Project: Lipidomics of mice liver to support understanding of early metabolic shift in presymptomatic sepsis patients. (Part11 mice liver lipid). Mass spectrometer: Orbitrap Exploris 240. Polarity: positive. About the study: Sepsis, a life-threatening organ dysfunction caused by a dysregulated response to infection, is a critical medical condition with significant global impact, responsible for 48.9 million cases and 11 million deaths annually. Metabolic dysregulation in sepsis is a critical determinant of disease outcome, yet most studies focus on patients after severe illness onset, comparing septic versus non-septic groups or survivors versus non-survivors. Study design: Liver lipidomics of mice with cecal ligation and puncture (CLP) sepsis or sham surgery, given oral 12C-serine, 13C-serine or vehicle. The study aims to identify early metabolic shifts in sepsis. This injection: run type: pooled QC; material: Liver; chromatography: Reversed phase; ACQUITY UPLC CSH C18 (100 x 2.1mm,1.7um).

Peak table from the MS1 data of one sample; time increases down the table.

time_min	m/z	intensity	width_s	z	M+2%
6.96	1016.541	4.1e5	7	1	-
6.96	790.538	3.8e5	8	1	-
6.97	870.541	2.5e6	7	1	22
6.97	986.216	2.3e6	11	1	83
6.97	916.537	9.5e5	9	1	-
6.97	1074.287	5.4e5	14	1	-
6.97	988.548	5.1e5	7	1	-
6.97	855.068	3.6e5	5	-	-
6.98	858.527	7.7e5	8	1	-
6.98	1043.277	6.7e5	10	1	-
6.98	922.556	6.0e5	8	1	-
6.98	984.528	4.7e5	9	1	-
6.99	990.214	7.4e5	12	1	-
6.99	1042.277	5.7e5	11	-	-
6.99	765.526	4.8e5	7	-	-
6.99	874.491	4.6e5	9	1	-
6.99	890.638	3.3e5	7	1	-
6.99	906.508	2.9e5	9	-	-
7.00	752.522	4.6e5	9	1	-
7.00	435.770	4.1e5	11	-	-
7.01	878.284	1.1e6	20	1	68
7.01	1015.247	5.7e5	13	1	46
7.01	792.593	5.4e5	7	1	-
7.01	714.507	4.9e5	8	1	-
7.01	714.251	2.9e5	6	1	46
7.01	1045.277	2.9e5	11	-	-
7.03	686.219	3.0e6	10	1	49
7.05	804.267	4.6e5	11	1	59
7.06	748.184	4.1e5	9	-	-
7.06	780.230	3.5e5	20	-	-
7.08	1060.232	3.4e5	8	1	-
7.10	906.315	5.6e5	14	-	-
7.11	671.175	4.9e5	6	-	-
7.12	765.192	1.3e6	7	1	55
7.12	771.275	1.0e6	7	-	-
7.12	651.146	6.3e5	5	1	-
7.12	223.063	4.3e5	11	-	-
7.12	282.905	3.2e5	20	-	-
7.14	800.322	4.5e6	7	1	56
7.14	429.089	1.1e6	7	1	-
7.14	359.029	1.1e6	6	-	-
7.14	299.062	7.3e5	8	-	-
7.14	758.277	6.1e5	8	-	-
7.14	214.918	3.8e5	10	-	-
7.14	749.215	3.4e5	7	-	-
7.14	350.893	3.0e5	11	-	-
7.15	745.192	1.6e6	5	-	-
7.15	839.198	9.5e5	8	-	-
7.15	355.070	9.4e5	9	-	-
7.15	794.243	6.7e5	6	-	-
7.15	445.120	6.7e5	8	-	-
7.15	816.264	6.5e5	6	-	-
7.15	819.277	5.0e5	13	-	-
7.15	446.121	3.3e5	5	-	-
7.16	836.199	2.4e6	9	1	66
7.16	746.348	1.3e6	7	-	-
7.16	864.232	1.0e6	5	1	63
7.16	684.204	3.7e5	7	1	-
7.16	225.043	3.6e5	5	-	-
7.17	790.248	3.6e6	7	1	69
7.17	786.310	3.0e6	7	1	57
7.17	803.320	1.2e6	6	1	-
7.17	785.284	8.9e5	7	-	-
7.17	759.278	4.9e5	6	-	-
7.17	371.241	4.6e5	5	-	-
7.17	931.532	4.2e5	3	-	-
7.17	356.071	3.9e5	7	-	-
7.17	268.979	3.4e5	7	-	-
7.17	431.087	3.3e5	5	-	-
7.17	751.213	3.0e5	3	-	-
7.18	792.552	2.4e6	7	-	-
7.18	754.535	2.4e6	7	1	-
7.18	925.515	1.5e6	5	-	-
7.18	224.128	1.1e6	30	-	-
7.18	817.268	5.5e5	3	-	-
7.18	911.551	4.8e5	3	-	-
7.18	908.315	4.0e5	13	-	-
7.19	538.163	3.9e6	7	-	-
7.19	911.220	7.3e5	5	-	-
7.19	300.145	5.5e5	22	-	-
7.19	389.397	4.3e5	4	-	-
7.20	910.219	9.4e5	6	3	-
7.21	909.545	2.9e6	7	1	-
7.21	794.562	1.3e6	11	-	-
7.22	930.609	2.7e6	8	-	-
7.22	539.164	1.3e6	7	-	-
7.22	805.050	1.0e6	3	-	-
7.23	410.762	1.2e6	9	-	-
7.23	1185.346	1.0e6	8	-	-
7.24	932.621	1.8e6	8	1	-
7.24	227.449	1.1e6	8	-	-
7.26	837.609	2.5e6	8	1	-
7.26	931.610	1.8e6	7	-	-
7.26	802.042	1.5e6	9	-	-
7.26	1000.267	1.5e6	9	-	-
7.26	867.521	9.1e5	5	-	-
7.27	203.086	3.2e6	9	-	-
7.27	793.022	1.8e6	10	-	-
7.27	796.584	9.3e5	13	-	-
7.28	793.561	2.4e6	10	-	-
